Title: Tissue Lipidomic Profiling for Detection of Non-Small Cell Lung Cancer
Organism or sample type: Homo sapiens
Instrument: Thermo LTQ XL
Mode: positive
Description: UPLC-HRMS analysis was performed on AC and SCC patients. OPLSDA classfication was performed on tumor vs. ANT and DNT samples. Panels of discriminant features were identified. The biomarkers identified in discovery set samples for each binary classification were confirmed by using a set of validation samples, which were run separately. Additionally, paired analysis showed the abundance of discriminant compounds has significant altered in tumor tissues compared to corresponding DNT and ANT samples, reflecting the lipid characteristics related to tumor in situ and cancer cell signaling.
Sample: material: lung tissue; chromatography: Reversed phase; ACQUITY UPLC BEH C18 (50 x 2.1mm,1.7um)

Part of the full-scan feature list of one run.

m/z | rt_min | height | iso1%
790.559 | 3.22 | 1.3e8 | 46
834.584 | 3.22 | 2.6e7 | 49
772.548 | 3.25 | 7.7e7 | 50
798.526 | 3.29 | 1.4e7 | 50
796.547 | 3.31 | 2.6e7 | 50
484.472 | 3.37 | 3.3e7 | 32
874.579 | 3.37 | 1.9e7 | 53
858.584 | 3.37 | 1.3e7 | 48
822.563 | 3.37 | 9.9e6 | 57
642.436 | 3.44 | 1.8e7 | 47
816.574 | 3.48 | 1.1e8 | 48
394.441 | 3.48 | 3.6e7 | 29
840.574 | 3.48 | 1.9e7 | 49
756.517 | 3.51 | 1.9e7 | 48
488.394 | 3.53 | 1.2e8 | 29
327.253 | 3.53 | 1.8e7 | 21
493.350 | 3.53 | 1.0e7 | 30
798.563 | 3.57 | 5.4e7 | 48
650.475 | 3.59 | 3.9e7 | 40
780.553 | 3.59 | 1.1e7 | 55
566.454 | 3.65 | 1.6e7 | 34
592.470 | 3.65 | 1.1e7 | 39
384.347 | 3.74 | 1.4e7 | 28
836.543 | 3.74 | 1.1e7 | 52
738.506 | 3.79 | 2.2e7 | 43
538.483 | 3.79 | 1.2e7 | 35
808.584 | 3.79 | 9.1e6 | 51
792.574 | 3.81 | 4.2e7 | 49
512.467 | 3.81 | 2.7e7 | 32
722.511 | 3.81 | 9.8e6 | 48
670.467 | 3.87 | 3.1e7 | 43
776.578 | 3.87 | 2.2e7 | 45
764.521 | 3.87 | 1.5e7 | 49
774.564 | 3.89 | 5.9e7 | 47
361.273 | 3.89 | 1.3e7 | 25
812.543 | 3.91 | 1.9e7 | 46
408.456 | 3.94 | 1.2e7 | 30
429.372 | 3.98 | 1.6e7 | 32
431.352 | 4.03 | 7.9e7 | 30
784.584 | 4.03 | 1.2e7 | 41
337.273 | 4.05 | 6.2e7 | 23
788.543 | 4.05 | 3.6e7 | 43
802.593 | 4.05 | 3.3e7 | 46
771.516 | 4.05 | 1.6e7 | 53
818.590 | 4.07 | 1.3e8 | 51
814.558 | 4.07 | 3.4e7 | 48
800.579 | 4.09 | 7.9e7 | 49
719.569 | 4.09 | 1.5e7 | 46
556.530 | 4.11 | 2.4e7 | 39
824.579 | 4.13 | 3.7e7 | 52
366.373 | 4.13 | 2.1e7 | 29
340.357 | 4.13 | 1.5e7 | 27
465.409 | 4.13 | 9.7e6 | 34
842.589 | 4.15 | 4.3e7 | 52
483.419 | 4.15 | 2.7e7 | 37
826.594 | 4.15 | 2.5e7 | 50
608.464 | 4.15 | 1.7e7 | 36
796.548 | 4.18 | 1.6e7 | 52
843.657 | 4.22 | 2.0e7 | -
804.553 | 4.29 | 2.3e7 | 56
782.531 | 4.33 | 1.4e7 | 50
844.602 | 4.33 | 1.1e7 | 45
670.467 | 4.35 | 1.6e7 | 44
717.553 | 4.35 | 1.2e7 | 43
844.660 | 4.35 | 9.9e6 | -
838.558 | 4.37 | 2.4e7 | 50
512.504 | 4.39 | 5.3e8 | 35
902.662 | 4.39 | 1.2e7 | 64
918.657 | 4.39 | 1.0e7 | 61
516.426 | 4.46 | 3.1e8 | 33
355.284 | 4.46 | 2.5e7 | 19
521.380 | 4.46 | 2.0e7 | 32
854.568 | 4.46 | 1.8e7 | 48
327.252 | 4.46 | 1.3e7 | 24
675.543 | 4.54 | 5.1e8 | 41
538.519 | 4.54 | 3.3e7 | 37
121.122 | 4.54 | 1.4e7 | -
678.506 | 4.56 | 1.8e8 | 41
814.558 | 4.64 | 2.6e7 | 45
361.273 | 4.64 | 1.9e7 | 26
797.530 | 4.64 | 1.0e7 | 49
701.559 | 4.66 | 7.5e8 | 43
121.122 | 4.66 | 1.3e7 | -
776.580 | 4.66 | 1.1e7 | 56
754.537 | 4.69 | 1.6e8 | 47
728.521 | 4.69 | 3.1e7 | 41
313.273 | 4.73 | 1.6e7 | 24
599.502 | 4.73 | 1.3e7 | 39
764.545 | 4.73 | 1.2e7 | 44
830.568 | 4.76 | 9.8e7 | 51
594.485 | 4.76 | 3.8e7 | 39
845.673 | 4.76 | 1.7e7 | 49
774.564 | 4.88 | 1.5e7 | 51
1153.719 | 4.88 | 1.4e7 | 61
808.512 | 4.88 | 9.6e6 | 48
698.498 | 4.90 | 1.6e7 | 46
540.498 | 4.97 | 3.6e7 | 41
802.594 | 4.97 | 2.8e7 | 52
704.522 | 5.00 | 1.9e8 | 43
902.662 | 5.00 | 3.1e7 | 60
